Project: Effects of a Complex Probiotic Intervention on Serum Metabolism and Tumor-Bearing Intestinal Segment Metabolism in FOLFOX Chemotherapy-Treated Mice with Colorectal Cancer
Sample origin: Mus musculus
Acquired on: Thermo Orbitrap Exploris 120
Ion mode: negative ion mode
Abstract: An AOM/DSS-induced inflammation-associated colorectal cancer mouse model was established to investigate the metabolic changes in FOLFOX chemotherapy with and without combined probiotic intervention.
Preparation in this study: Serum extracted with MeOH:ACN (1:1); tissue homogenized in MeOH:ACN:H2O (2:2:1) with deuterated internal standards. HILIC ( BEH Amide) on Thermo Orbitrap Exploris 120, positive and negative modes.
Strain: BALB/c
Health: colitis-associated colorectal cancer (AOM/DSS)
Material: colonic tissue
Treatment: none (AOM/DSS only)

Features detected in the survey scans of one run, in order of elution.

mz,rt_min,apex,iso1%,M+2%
468.981,4.08,2.9e5,-,-
474.989,4.08,2.5e5,-,-
270.924,4.08,2.5e5,-,-
257.006,4.08,2.3e5,-,-
276.846,4.08,2.3e5,-,-
418.035,4.08,1.7e5,-,-
328.885,4.08,1.3e5,-,-
466.003,4.08,1.1e5,-,-
252.941,4.08,1.1e5,-,-
342.875,4.08,9.7e4,-,-
265.973,4.08,8.6e4,-,-
268.973,4.10,6.8e5,-,-
389.049,4.10,4.4e5,-,-
181.937,4.10,3.4e5,-,-
208.937,4.10,2.5e5,-,-
282.947,4.10,2.4e5,-,-
268.915,4.10,2.1e5,-,-
287.016,4.10,1.8e5,-,-
315.011,4.10,1.7e5,-,-
384.983,4.10,1.5e5,-,-
398.998,4.10,9.7e4,-,-
238.900,4.10,9.6e4,-,-
428.058,4.10,8.3e4,-,-
348.902,4.10,8.3e4,-,-
168.990,4.11,5.4e5,-,-
290.954,4.11,2.4e5,-,-
210.043,4.11,2.3e5,-,-
298.921,4.11,1.8e5,-,-
404.043,4.11,1.6e5,-,-
226.995,4.11,1.5e5,-,-
253.009,4.11,1.4e5,-,-
288.940,4.11,1.1e5,-,-
420.010,4.11,9.1e4,-,-
319.042,4.12,8.1e5,9,-
312.905,4.12,5.0e5,-,-
301.032,4.12,4.8e5,-,-
322.043,4.12,3.9e5,-,-
118.998,4.12,2.6e5,-,-
216.918,4.12,2.3e5,-,-
147.946,4.12,1.1e5,-,-
